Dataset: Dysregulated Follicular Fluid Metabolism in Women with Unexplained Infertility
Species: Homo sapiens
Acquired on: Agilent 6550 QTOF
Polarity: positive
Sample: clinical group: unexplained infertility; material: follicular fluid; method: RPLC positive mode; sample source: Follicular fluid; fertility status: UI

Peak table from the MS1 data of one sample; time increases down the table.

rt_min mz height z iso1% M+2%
20.28 206.985 3.5e2 - - -
20.30 146.062 7.2e2 - - -
20.30 202.179 4.7e2 - - -
20.30 173.058 4.4e2 - - -
20.30 190.931 4.3e2 - - -
20.30 267.077 3.3e2 - - -
20.31 129.054 6.0e2 - - -
20.31 265.060 5.1e2 - - -
20.31 153.054 5.1e2 - - -
20.31 129.101 3.8e2 - - -
20.33 127.037 1.2e3 - - -
20.33 255.106 3.1e2 - - -
20.35 149.068 1.1e3 - - -
20.35 151.039 7.0e2 - - -
20.35 130.996 5.0e2 - - -
20.35 254.822 4.2e2 - - -
20.35 150.055 4.1e2 - - -
20.35 211.088 3.9e2 - - -
20.35 179.106 3.8e2 - - -
20.36 407.107 5.7e2 - - -
20.36 158.020 3.3e2 - - -
20.38 195.035 7.6e2 - - -
20.38 123.043 6.5e2 - - -
20.38 145.068 6.4e2 - - -
20.38 237.060 4.2e2 - - -
20.38 482.634 2.9e2 - - -
20.40 188.069 4.6e2 - - -
20.40 182.016 4.1e2 - - -
20.40 536.573 2.9e2 - - -
20.41 117.994 4.7e2 - - -
20.45 128.069 6.5e2 - - -
20.45 171.063 5.4e2 - - -
20.45 237.147 3.9e2 - - -
20.45 161.095 3.8e2 - - -
20.45 419.313 3.1e2 - - -
20.45 594.533 2.3e2 - - -
20.46 120.089 7.8e2 - - -
20.46 163.073 6.7e2 - - -
20.46 148.040 5.2e2 - - -
20.46 215.087 4.4e2 - - -
20.46 284.293 3.3e2 - - -
20.46 214.970 3.0e2 - - -
20.46 172.987 2.7e2 - - -
20.48 137.043 5.8e2 - - -
20.48 233.078 5.7e2 - - -
20.48 279.230 5.4e2 - - -
20.48 161.038 3.7e2 - - -
20.50 192.844 5.3e2 - - -
20.50 360.701 4.0e2 - - -
20.50 258.816 3.9e2 - - -
20.50 177.126 3.7e2 - - -
20.50 169.049 3.6e2 - - -
20.50 157.049 3.0e2 - - -
20.51 125.097 7.4e2 - - -
20.51 146.068 5.5e2 - - -
20.51 115.075 4.9e2 - - -
20.51 193.047 3.7e2 - - -
20.51 265.061 3.4e2 - - -
20.51 138.905 3.1e2 - - -
20.51 420.657 3.1e2 - - -
20.53 142.983 5.3e2 - - -
20.53 207.099 5.2e2 - - -
20.53 235.095 4.7e2 - - -
20.53 107.544 4.5e2 - - -
20.53 223.130 2.5e2 - - -
20.55 149.069 9.1e2 - - -
20.55 141.090 4.2e2 - - -
20.55 207.080 3.0e2 - - -
20.58 153.056 5.6e2 - - -
20.58 227.076 5.3e2 - - -
20.58 134.060 5.3e2 - - -
20.58 128.106 4.6e2 - - -
20.60 210.110 6.1e2 - - -
20.60 181.083 6.1e2 - - -
20.60 137.132 5.6e2 - - -
20.60 198.092 4.0e2 - - -
20.60 372.735 3.7e2 - - -
20.60 191.081 3.5e2 - - -
20.60 147.115 3.2e2 - - -
20.60 115.039 3.0e2 - - -
20.66 217.104 9.3e2 - - -
20.66 125.059 7.7e2 - - -
20.66 225.110 5.3e2 - - -
20.66 166.086 3.9e2 - - -
20.66 542.590 3.4e2 - - -
20.67 146.060 7.8e2 - - -
20.67 160.053 5.6e2 - - -
20.67 151.040 4.0e2 - - -
20.67 175.075 4.0e2 - - -
20.69 145.065 8.2e2 - - -
20.69 155.107 6.4e2 - - -
20.71 159.076 8.6e2 - - -
20.71 434.855 4.4e2 - - -
20.71 209.115 3.6e2 - - -
20.71 156.138 3.6e2 - - -
20.71 129.067 3.3e2 - - -
20.71 418.660 2.8e2 - - -
20.72 108.067 1.3e3 - - -
20.72 114.064 7.2e2 - - -
20.72 235.093 3.8e2 - - -
20.74 154.047 7.0e2 - - -
20.74 118.065 5.3e2 - - -
20.74 238.057 4.1e2 - - -
20.74 217.013 3.3e2 - - -
20.76 155.069 7.5e2 - - -
20.76 199.094 5.2e2 - - -
20.76 103.054 4.7e2 - - -
20.76 237.063 4.2e2 - - -
20.76 484.632 3.6e2 - - -
20.76 196.864 2.5e2 - - -
20.77 253.214 4.1e2 - - -
20.77 476.617 3.8e2 - - -
20.77 102.053 3.0e2 - - -
20.79 151.038 4.3e2 - - -
20.79 163.110 3.7e2 - - -
20.79 151.049 3.5e2 - - -
20.81 195.099 5.7e2 - - -
20.81 198.093 4.9e2 - - -
20.81 193.083 4.0e2 - - -
20.81 150.058 4.0e2 - - -
20.81 594.531 2.7e2 - - -
20.84 174.055 4.3e2 - - -
20.86 265.059 4.2e2 - - -
20.86 134.886 3.9e2 - - -
20.86 478.615 3.6e2 - - -
20.86 198.122 3.2e2 - - -
20.86 252.799 3.1e2 - - -
20.87 125.097 8.4e2 - - -
20.87 248.805 5.4e2 - - -
20.87 107.545 4.7e2 - - -
20.87 189.971 4.0e2 - - -
20.87 209.116 3.2e2 - - -
20.89 110.070 1.3e3 - - -
20.89 149.064 1.1e3 - - -
20.89 174.111 5.1e2 - - -
20.89 265.251 5.0e2 - - -
20.89 155.041 4.8e2 - - -
20.93 153.055 6.7e2 - - -
20.93 154.049 5.8e2 - - -
20.93 162.056 5.7e2 - - -
20.93 259.057 5.6e2 - - -
20.93 130.086 4.1e2 - - -
20.93 600.548 2.7e2 - - -
20.94 365.103 5.5e2 - - -
20.94 251.199 4.7e2 - - -
20.94 235.073 3.5e2 - - -
20.96 167.069 7.0e2 - - -
20.96 161.058 6.8e2 - - -
20.96 161.068 5.2e2 - - -
20.96 133.975 5.2e2 - - -
20.96 175.074 3.7e2 - - -
20.96 164.053 3.4e2 - - -
20.96 165.065 3.4e2 - - -
20.96 208.955 3.1e2 - - -
20.96 484.632 2.8e2 - - -
20.98 147.053 1.3e3 - - -
20.98 235.094 4.6e2 - - -
20.98 265.061 3.3e2 - - -
20.99 279.231 4.5e2 - - -
20.99 198.094 4.0e2 - - -
20.99 140.034 3.7e2 - - -
20.99 243.924 3.3e2 - - -
20.99 652.489 2.6e2 - - -
21.03 179.105 4.7e2 - - -
21.03 190.050 4.1e2 - - -
21.04 223.092 5.0e2 - - -
21.04 178.070 4.2e2 - - -
21.04 193.048 4.1e2 - - -
21.04 143.106 4.0e2 - - -
21.04 261.129 3.6e2 - - -
21.06 127.036 1.3e3 - - -
21.06 229.086 5.1e2 - - -
21.06 284.293 4.0e2 - - -
21.06 255.046 4.0e2 - - -
21.06 208.133 3.5e2 - - -
21.06 360.702 3.0e2 - - -
21.08 123.043 7.6e2 - - -
21.08 188.070 4.9e2 - - -
21.08 540.591 4.4e2 - - -
21.08 182.063 4.1e2 - - -
21.08 536.573 3.9e2 - - -
21.08 372.735 3.8e2 - - -
21.08 164.921 3.8e2 - - -
21.08 223.062 3.6e2 - - -
21.09 149.059 1.0e3 - - -
21.09 114.064 6.2e2 - - -
21.09 120.089 6.0e2 - - -
21.09 120.100 4.4e2 - - -
21.09 428.671 3.4e2 - - -
21.09 418.660 3.2e2 - - -
21.09 223.131 3.2e2 - - -
21.11 148.096 4.6e2 - - -
21.11 117.995 4.2e2 - - -
21.11 182.016 4.1e2 - - -
21.11 192.928 3.5e2 - - -
21.11 267.079 3.1e2 - - -
21.13 187.062 6.8e2 - - -
21.13 128.065 5.4e2 - - -
21.13 129.101 4.4e2 - - -
21.13 227.078 4.1e2 - - -
21.13 201.101 3.5e2 - - -
21.13 434.856 3.4e2 - - -
21.13 132.901 2.9e2 - - -
21.15 147.045 1.5e3 - - -
21.15 256.819 5.6e2 - - -
21.15 171.058 5.5e2 - - -
21.15 103.053 4.0e2 - - -
21.18 169.085 6.5e2 - - -
21.18 162.060 4.9e2 - - -
21.18 146.091 4.6e2 - - -
21.18 254.822 4.6e2 - - -
21.18 146.994 4.3e2 - - -
21.18 594.531 2.7e2 - - -
21.22 190.847 5.7e2 - - -
21.22 125.105 5.6e2 - - -
21.22 160.054 4.6e2 - - -
21.22 143.070 4.0e2 - - -
21.22 279.158 3.4e2 - - -
21.23 174.055 6.2e2 - - -
21.23 126.054 5.1e2 - - -
21.23 140.068 4.6e2 - - -
21.23 265.059 3.7e2 - - -
21.23 189.971 3.5e2 - - -
21.25 209.115 5.0e2 - - -
21.25 101.020 4.5e2 - - -
21.25 166.086 4.4e2 - - -
21.25 188.067 3.0e2 - - -
21.27 127.037 1.2e3 - - -
21.27 133.065 6.7e2 - - -
21.27 129.067 5.7e2 - - -
21.27 215.088 5.5e2 - - -
21.27 115.074 5.3e2 - - -
21.27 478.614 3.8e2 - - -
21.27 130.085 3.0e2 - - -
21.28 229.083 4.5e2 - - -
21.32 125.059 8.7e2 - - -
21.32 147.023 3.7e2 - - -
21.33 195.099 7.1e2 - - -
21.33 159.073 5.7e2 - - -
21.35 237.061 6.1e2 - - -
21.35 161.038 4.2e2 - - -
21.35 279.230 3.9e2 - - -
21.35 171.112 3.8e2 - - -
21.38 120.088 7.7e2 - - -
21.38 161.094 3.2e2 - - -
21.40 163.036 1.0e3 - - -
21.40 108.044 6.7e2 - - -
21.40 127.048 5.6e2 - - -
21.40 188.069 5.5e2 - - -
21.40 165.063 4.3e2 - - -
21.40 193.047 3.6e2 - - -
21.42 316.936 4.3e2 - - -
21.43 125.061 8.1e2 - - -
21.43 125.097 6.9e2 - - -
21.43 238.057 4.6e2 - - -
21.43 418.660 4.1e2 - - -
21.43 107.545 3.3e2 - - -
21.45 145.068 6.4e2 - - -
21.45 370.714 4.2e2 - - -
21.45 206.985 3.9e2 - - -
21.45 209.152 3.8e2 - - -
21.45 268.152 3.6e2 - - -
21.45 235.069 3.3e2 - - -
21.45 151.050 3.3e2 - - -
21.47 137.068 1.2e3 - - -
21.47 162.064 6.5e2 - - -
21.47 165.054 6.0e2 - - -
21.47 482.635 3.2e2 - - -
21.48 148.041 6.4e2 - - -
21.48 128.070 4.7e2 - - -
21.48 130.085 4.0e2 - - -
21.48 175.018 3.7e2 - - -
21.50 197.030 8.3e2 - - -
21.50 145.039 6.4e2 - - -
21.50 235.095 5.9e2 - - -
21.50 134.886 3.8e2 - - -
21.50 478.615 3.2e2 - - -
21.52 182.079 3.6e2 - - -
21.52 419.313 3.3e2 - - -
21.53 229.085 8.6e2 - - -
21.53 154.047 8.0e2 - - -
21.53 179.105 5.4e2 - - -
21.53 231.084 4.6e2 - - -
21.53 227.076 4.6e2 - - -
21.53 240.083 4.5e2 - - -
21.53 484.632 4.2e2 - - -
21.53 207.079 4.1e2 - - -
21.53 198.861 3.6e2 - - -
21.53 240.053 3.4e2 - - -
21.55 237.147 4.5e2 - - -
21.55 133.974 4.3e2 - - -
21.55 129.101 4.3e2 - - -
21.55 126.066 3.7e2 - - -
21.55 334.105 3.3e2 - - -
21.58 310.075 4.6e2 - - -
21.58 422.680 4.5e2 - - -
21.58 101.019 4.4e2 - - -
21.58 181.121 4.0e2 - - -
21.58 362.698 3.2e2 - - -
21.62 536.573 3.0e2 - - -
21.62 213.068 2.5e2 - - -
21.64 163.037 8.0e2 - - -
21.64 146.069 5.6e2 - - -
21.64 184.028 5.3e2 - - -
21.64 145.044 4.5e2 - - -
21.64 141.958 4.4e2 - - -
21.64 365.103 4.2e2 - - -
21.64 255.046 3.6e2 - - -
21.65 149.060 1.1e3 - - -
21.65 120.048 1.0e3 - - -
21.65 163.073 8.2e2 - - -
21.65 127.556 6.0e2 - - -
21.65 171.059 4.9e2 - - -
21.65 196.863 4.1e2 - - -
21.65 654.490 2.8e2 - - -
21.67 149.068 8.7e2 - - -
21.67 120.089 7.6e2 - - -
21.67 218.022 4.0e2 - - -
21.69 211.091 4.1e2 - - -
21.69 302.195 3.2e2 - - -
21.70 125.058 1.0e3 - - -
21.70 198.094 4.0e2 - - -
21.72 166.050 6.0e2 - - -
21.72 117.993 5.2e2 - - -
21.72 180.067 4.9e2 - - -
21.72 161.070 4.9e2 - - -
21.72 265.063 3.9e2 - - -
21.74 135.053 1.6e3 - - -
21.74 146.065 6.2e2 - - -
21.74 153.061 4.7e2 - - -
21.74 147.023 3.7e2 - - -
21.74 156.138 3.5e2 - - -
21.77 130.086 4.9e2 - - -
21.77 279.230 3.5e2 - - -
21.77 189.971 3.3e2 - - -
21.79 120.091 8.4e2 - - -
21.79 112.977 4.1e2 - - -
21.79 231.082 2.9e2 - - -
21.81 108.045 7.5e2 - - -
21.81 207.100 3.9e2 - - -
21.81 420.657 3.7e2 - - -
21.81 251.199 3.5e2 - - -
21.82 282.081 5.4e2 - - -
21.86 125.105 7.4e2 - - -
21.86 237.147 5.3e2 - - -
21.88 362.699 4.0e2 - - -
21.89 127.036 1.4e3 - - -
21.89 115.075 5.9e2 - - -
21.89 128.066 5.4e2 - - -
21.89 143.105 4.2e2 - - -
21.89 236.066 3.9e2 - - -
21.91 221.115 5.1e2 - - -
21.91 542.590 4.5e2 - - -
21.91 197.079 4.4e2 - - -
21.91 163.111 3.8e2 - - -
21.91 253.107 3.7e2 - - -
21.91 198.861 3.6e2 - - -
21.91 208.132 3.0e2 - - -
21.93 110.070 1.2e3 - - -
21.93 162.064 7.5e2 - - -
21.93 162.054 7.4e2 - - -
21.93 125.986 5.0e2 - - -
21.93 129.100 4.8e2 - - -
21.93 334.106 3.6e2 - - -
21.93 158.020 3.2e2 - - -
21.96 108.066 1.1e3 - - -
21.96 257.060 3.5e2 - - -
21.96 268.152 2.7e2 - - -
21.98 149.061 1.1e3 - - -
21.98 281.246 4.8e2 - - -
21.98 161.038 3.8e2 - - -
21.98 147.115 3.2e2 - - -
21.99 146.060 7.5e2 - - -
21.99 201.101 5.0e2 - - -
21.99 142.983 4.2e2 - - -
21.99 218.022 3.4e2 - - -
21.99 392.286 2.8e2 - - -
22.01 370.713 2.9e2 - - -
22.01 594.531 2.8e2 - - -
22.05 189.970 4.1e2 - - -
22.05 188.069 3.7e2 - - -
22.05 146.091 3.2e2 - - -
22.05 392.951 2.5e2 - - -
22.06 147.046 1.2e3 - - -
22.06 181.084 6.9e2 - - -
22.06 181.061 4.9e2 - - -
22.06 140.068 4.8e2 - - -
22.06 167.068 4.7e2 - - -
22.06 261.130 4.7e2 - - -
22.06 418.660 3.6e2 - - -
22.06 133.927 3.1e2 - - -
22.08 108.047 6.0e2 - - -
22.08 238.057 3.9e2 - - -
22.08 181.122 3.3e2 - - -
22.10 147.053 1.1e3 - - -
22.10 114.063 5.6e2 - - -
22.10 193.048 4.7e2 - - -
22.10 191.080 3.8e2 - - -
22.10 193.083 3.6e2 - - -
22.10 164.052 3.5e2 - - -
